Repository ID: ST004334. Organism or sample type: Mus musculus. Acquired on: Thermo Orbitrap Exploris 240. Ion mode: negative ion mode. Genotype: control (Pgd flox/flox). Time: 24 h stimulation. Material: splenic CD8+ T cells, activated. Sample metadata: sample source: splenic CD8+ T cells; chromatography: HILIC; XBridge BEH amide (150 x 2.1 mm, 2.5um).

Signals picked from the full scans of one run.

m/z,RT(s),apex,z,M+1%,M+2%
71.014,681,1.2e7,1,4,12
239.077,681,1.1e7,1,9,28
113.025,681,9.5e6,1,6,25
131.035,681,2.6e6,1,13,17
87.009,681,1.9e6,1,3,7
101.024,682,1.7e7,1,5,7
145.014,682,2.4e6,1,5,1
149.046,682,1.8e6,-,-,-
359.118,684,1.1e7,1,13,-
119.035,684,9.2e6,1,4,5
363.131,684,7.8e5,1,9,-
71.014,685,1.1e7,-,-,-
114.056,685,5.1e6,-,-,-
101.024,687,1.4e7,1,6,8
89.024,688,2.4e7,-,-,-
114.056,688,4.6e6,-,-,-
141.017,688,1.8e6,1,4,-
89.024,690,2.4e7,-,-,-
367.104,690,3.9e6,1,12,-
294.120,690,3.5e6,1,11,25
369.111,690,2.1e6,1,10,12
366.108,690,9.3e5,-,-,-
119.035,691,6.8e6,-,-,-
143.035,691,4.5e6,-,-,-
114.056,692,5.7e6,1,5,-
115.004,694,1.2e6,-,-,-
115.004,700,4.2e6,1,5,1
141.017,723,1.1e6,-,-,-
141.017,734,1.1e6,-,-,-
141.017,738,1.1e6,-,-,-
194.906,738,7.9e5,-,-,-
94.981,746,8.4e5,-,-,-
117.019,749,2.7e7,1,5,1
73.030,749,3.0e6,1,3,-
141.017,749,1.0e6,-,-,-
130.051,752,2.5e6,-,-,-
88.040,752,7.7e5,-,-,-
147.030,753,9.6e5,1,5,1
94.981,753,7.7e5,-,-,-
118.051,755,2.6e6,-,-,-
174.041,756,1.7e6,1,7,1
94.981,756,8.0e5,-,-,-
118.051,757,3.7e6,1,4,-
88.041,757,1.2e6,1,2,-
130.051,759,4.3e6,1,5,-
118.051,760,3.8e6,1,4,-
88.040,760,1.2e6,1,2,-
103.004,766,1.1e6,1,2,-
88.040,766,9.6e5,-,-,-
118.051,768,2.7e6,-,-,-
133.014,776,3.9e7,-,-,-
89.024,776,2.7e6,-,-,-
382.073,776,9.2e5,1,12,7
133.014,778,4.5e7,1,0,1
115.004,778,3.4e6,1,5,1
141.017,778,1.2e6,-,-,-
89.024,780,2.6e6,-,-,-
352.995,781,2.9e6,1,10,54
134.018,781,2.4e6,-,-,-
74.025,781,1.1e6,1,3,-
356.991,781,1.0e6,1,10,-
133.016,781,7.9e5,1,2,-
145.062,782,3.2e6,-,-,-
115.004,782,2.9e6,-,-,-
236.988,782,8.5e5,1,5,1
146.046,785,4.4e7,1,6,2
128.035,785,2.3e6,1,4,1
315.081,785,1.8e6,1,12,3
74.025,785,1.2e6,1,2,-
145.062,786,7.3e6,-,-,-
89.024,786,3.1e6,-,-,-
74.025,787,1.1e6,-,-,-
104.035,787,7.7e5,-,-,-
132.031,788,1.8e6,1,9,-
89.024,790,3.7e6,-,-,-
104.035,790,2.9e6,1,2,-
175.036,790,1.0e6,1,6,5
131.047,791,1.6e6,1,3,-
141.017,792,1.0e6,-,-,-
132.030,794,1.1e7,1,3,1
247.971,795,2.0e6,1,7,39
131.047,795,1.7e6,-,-,-
321.088,798,1.7e6,1,10,3
96.960,799,2.7e7,-,-,-
96.960,800,3.9e7,-,-,-
194.927,800,2.7e7,-,-,-
196.923,800,2.4e6,-,-,-
174.937,800,1.1e6,-,-,-
216.909,800,8.3e5,-,-,-
96.960,802,3.1e7,-,-,-
173.009,802,3.3e6,1,7,4
129.020,802,2.1e6,1,8,1
214.049,802,1.2e6,1,4,-
85.030,802,7.7e5,1,6,-
89.024,803,4.0e6,-,-,-
316.117,803,1.7e6,1,9,-
173.009,804,2.1e6,1,11,6
141.017,804,1.2e6,-,-,-
291.084,807,1.2e6,1,11,-
329.031,807,8.7e5,1,9,-
141.017,809,1.1e6,-,-,-
239.017,815,7.8e5,1,6,7
179.056,818,6.6e6,1,10,1
89.024,818,3.9e6,-,-,-
184.986,818,1.2e6,1,3,4
239.077,820,9.6e6,1,9,1
194.946,821,8.7e6,1,0,2
176.936,821,5.9e6,1,0,2
277.033,821,1.2e6,1,5,-
173.009,821,9.2e5,-,-,-
96.970,823,4.1e7,1,0,1
191.020,823,2.1e7,1,7,-
292.924,823,2.7e6,-,-,-
111.009,823,2.5e6,1,5,1
184.002,823,1.6e6,1,3,2
505.988,824,9.6e6,1,24,11
78.959,824,7.5e6,-,-,-
196.895,824,1.9e6,-,-,-
425.080,824,1.7e6,1,14,7
426.021,824,1.6e6,1,22,11
481.000,824,1.1e6,1,13,45
667.065,824,1.0e6,1,23,46
603.966,824,8.8e5,1,23,12
611.145,824,7.9e5,1,21,5
96.970,825,4.1e7,1,0,1
78.959,825,7.1e6,-,-,-
259.023,825,1.2e6,1,6,20
338.987,826,2.5e6,1,8,26
402.994,826,9.4e5,1,28,13
96.970,828,2.6e7,-,-,-
482.961,828,3.9e6,1,29,16
481.977,829,8.4e5,1,20,11
96.970,831,2.0e7,-,-,-
141.017,831,8.0e5,-,-,-
78.959,832,2.3e6,-,-,-
89.025,834,2.4e6,-,-,-
254.913,836,7.8e5,-,-,-
96.970,837,1.0e7,-,-,-
89.024,840,2.2e6,-,-,-
111.009,840,8.7e5,-,-,-
242.080,841,9.3e6,1,8,1
168.043,841,6.0e6,1,4,1
280.036,841,1.3e6,1,5,1
94.981,841,1.0e6,-,-,-
133.014,841,8.7e5,-,-,-
141.017,841,8.6e5,-,-,-
89.025,848,1.8e6,-,-,-
174.947,854,8.7e5,-,-,-
94.981,862,9.6e5,-,-,-
156.991,873,9.6e6,1,4,4
94.981,877,1.2e6,-,-,-
89.024,878,1.9e6,-,-,-
114.980,880,1.0e6,-,-,-
158.989,887,1.7e6,-,-,-
158.970,887,1.2e6,-,-,-
194.947,887,1.1e6,-,-,-
157.994,887,9.8e5,-,-,-
141.017,887,9.5e5,-,-,-
192.958,887,7.7e5,-,-,-
96.970,890,2.9e6,-,-,-
89.024,890,1.9e6,-,-,-
236.861,892,1.7e6,1,2,21
192.958,892,8.0e5,-,-,-
94.981,893,1.2e6,1,3,-
294.903,896,2.1e6,1,5,20
252.893,896,1.4e6,1,3,21
392.879,896,8.1e5,1,9,27
156.991,898,2.5e7,1,4,8
141.017,898,1.8e6,-,-,-
158.970,898,1.4e6,1,3,1
310.935,898,9.5e5,1,6,21
114.980,899,1.5e6,1,2,7
99.006,902,1.0e6,-,-,-
141.017,904,1.5e7,-,-,-
96.970,904,2.6e6,-,-,-
99.006,906,2.1e6,-,-,-
236.919,907,1.1e6,1,3,13
181.010,907,7.6e5,-,-,-
278.929,908,1.7e6,1,5,13
220.945,910,1.2e6,1,4,7
360.931,910,1.1e6,1,6,13
376.962,910,7.7e5,1,9,14
262.955,911,2.9e6,1,5,6
94.981,911,1.2e6,-,-,-
238.994,911,1.1e6,1,7,7
278.987,912,1.4e6,1,6,8
302.948,913,1.0e6,1,5,6
344.957,914,2.0e6,1,7,6
384.949,915,8.9e5,1,6,7
320.997,916,2.0e6,1,10,-
426.960,916,1.6e6,1,10,8
360.988,917,2.1e6,1,10,7
204.971,917,1.6e6,1,4,-
442.992,917,1.3e6,-,-,-
402.999,918,1.6e6,1,12,-
99.006,919,9.2e6,-,-,-
508.964,920,1.2e6,1,12,-
590.968,920,9.0e5,1,13,8
223.020,921,2.1e7,-,-,-
141.017,922,1.9e8,1,5,-
485.003,922,9.8e5,-,-,-
99.006,924,1.0e7,-,-,-
179.038,924,1.0e6,-,-,-
119.017,924,9.3e5,-,-,-
142.020,927,1.0e7,-,-,-
141.013,928,2.2e6,-,-,-
504.971,932,8.0e5,-,-,-
227.691,932,7.7e5,-,-,-
223.020,934,3.9e7,-,-,-
141.013,934,2.6e6,-,-,-
141.017,936,3.2e8,-,-,-
143.021,937,2.3e6,-,-,-
658.001,938,8.5e5,-,-,-
141.014,939,2.8e6,1,5,-
346.017,939,1.6e6,-,-,-
778.993,939,1.2e6,-,-,-
586.975,940,2.0e6,-,-,-
721.960,940,7.9e5,-,-,-
202.079,941,1.2e6,1,17,-
99.006,942,9.8e6,-,-,-
606.971,942,1.2e6,-,-,-
565.969,942,1.1e6,1,10,-
821.004,943,2.3e6,1,23,-
762.962,943,2.0e6,-,-,-
903.007,943,1.4e6,1,29,9
591.025,943,1.2e6,-,-,-
227.693,943,9.9e5,-,-,-
223.020,943,4.4e7,-,-,-
142.020,943,1.5e7,-,-,-
99.006,943,1.0e7,-,-,-
509.022,943,5.1e6,1,13,4
141.020,943,2.7e6,-,-,-
680.958,943,2.3e6,-,-,-
127.001,943,2.1e6,-,-,-
696.990,943,1.6e6,1,72,-
428.021,943,1.0e6,-,-,-
553.988,943,9.8e5,-,-,-
493.994,943,9.2e5,-,-,-
545.972,944,1.4e6,-,-,-
594.990,945,1.0e6,1,11,-
141.017,946,3.4e8,1,4,1
305.023,946,7.5e7,1,9,2
387.025,946,6.0e7,1,11,2
223.020,946,4.7e7,1,7,-
469.029,946,3.1e7,1,13,3
551.032,946,1.5e7,1,15,4
99.006,946,1.1e7,-,-,-
633.036,946,7.0e6,1,16,-
715.039,946,3.2e6,1,21,-
615.996,946,1.3e6,1,16,-
709.980,946,1.3e6,-,-,-
926.968,946,1.1e6,1,32,9
345.014,947,1.9e7,-,-,-
263.013,947,1.3e7,-,-,-
427.018,947,9.8e6,-,-,-
410.986,947,9.6e6,1,10,-
492.990,947,8.0e6,-,-,-
574.994,947,7.9e6,1,13,-
656.997,947,5.6e6,-,-,-
739.001,947,3.8e6,1,20,5
614.986,947,2.0e6,-,-,-
627.976,947,1.9e6,-,-,-
668.978,947,1.6e6,2,50,-
844.965,947,1.6e6,-,-,-
797.042,947,1.2e6,1,28,-
750.981,947,1.0e6,2,50,-
647.973,947,8.7e5,2,41,-
639.957,947,8.4e5,1,17,-
688.974,947,8.1e5,-,-,-
141.021,948,2.8e6,-,-,-
532.983,948,2.1e6,-,-,-
524.967,948,8.4e5,-,-,-
802.954,948,8.0e5,-,-,-
450.979,949,2.2e6,1,12,3
364.959,949,1.3e6,1,7,-
141.022,949,1.0e6,-,-,-
181.010,950,7.5e6,-,-,-
178.973,950,1.8e6,1,2,-
598.955,950,1.6e6,1,13,-
141.017,951,2.5e8,-,-,-
328.985,951,6.2e6,1,8,2
516.951,951,1.2e6,1,10,-
99.006,952,1.0e7,-,-,-
246.981,952,7.9e6,1,4,-
368.975,952,2.6e6,1,8,-
282.958,952,1.9e6,-,-,-
434.948,952,1.1e6,1,8,-
286.974,953,2.4e6,1,5,-
178.973,953,2.1e6,1,2,-
94.981,953,1.3e6,-,-,-
352.944,953,1.2e6,1,6,-
260.976,953,1.1e6,1,5,-
99.006,954,9.9e6,-,-,-
204.971,954,2.6e6,1,3,1
270.943,954,1.3e6,-,-,-
96.970,956,4.7e6,-,-,-
99.006,956,4.2e6,-,-,-
89.024,956,1.1e6,-,-,-
96.970,960,4.8e6,-,-,-
141.017,968,6.5e6,-,-,-
96.970,970,4.3e6,-,-,-
94.981,970,9.9e5,-,-,-
96.970,975,2.8e6,-,-,-
131.083,978,5.1e6,1,5,-
94.981,978,1.2e6,-,-,-
131.083,981,4.9e6,1,6,-
94.981,981,1.3e6,-,-,-
89.024,984,1.2e6,-,-,-
89.024,993,1.0e6,-,-,-
172.958,996,7.8e5,-,-,-
131.083,999,1.1e6,-,-,-
96.970,1003,1.7e6,-,-,-
141.017,1005,1.9e6,-,-,-
172.958,1005,8.8e5,-,-,-
96.970,1008,1.6e6,-,-,-
94.981,1008,8.8e5,-,-,-
191.020,1017,8.0e5,-,-,-
172.958,1020,1.2e6,-,-,-
131.083,1021,1.2e6,1,5,-
173.104,1024,4.1e6,1,7,-
141.017,1025,1.4e6,-,-,-
131.083,1025,1.2e6,1,5,-
89.024,1027,9.2e5,-,-,-
145.098,1031,9.0e5,1,6,-
96.970,1032,1.7e6,-,-,-
94.981,1035,1.4e6,-,-,-
191.020,1037,9.4e5,-,-,-
191.020,1047,1.2e6,-,-,-
94.981,1047,1.2e6,-,-,-
191.020,1053,1.4e6,-,-,-
94.981,1060,1.1e6,-,-,-
96.970,1066,1.8e6,-,-,-
94.981,1071,1.1e6,-,-,-
96.970,1074,1.9e6,-,-,-
94.981,1074,1.1e6,-,-,-
174.947,1077,1.1e6,-,-,-
194.906,1077,9.2e5,-,-,-
96.970,1084,1.8e6,-,-,-
174.947,1090,1.3e6,-,-,-
194.906,1090,9.8e5,-,-,-
96.970,1106,1.7e6,-,-,-
94.981,1115,1.2e6,-,-,-
194.906,1115,1.0e6,-,-,-
174.947,1118,1.5e6,-,-,-
234.914,1118,8.6e5,-,-,-
194.906,1126,9.7e5,-,-,-
174.947,1142,1.6e6,-,-,-
94.981,1148,1.0e6,-,-,-
174.947,1149,1.6e6,-,-,-
96.970,1149,1.5e6,-,-,-
194.906,1149,1.0e6,-,-,-
234.914,1153,9.3e5,-,-,-
234.914,1170,9.5e5,-,-,-
174.947,1172,1.6e6,-,-,-
194.906,1177,8.7e5,-,-,-
174.947,1181,1.6e6,-,-,-
96.970,1185,1.0e6,-,-,-
234.914,1190,9.7e5,-,-,-
174.947,1192,1.6e6,-,-,-
96.970,1196,1.0e6,-,-,-
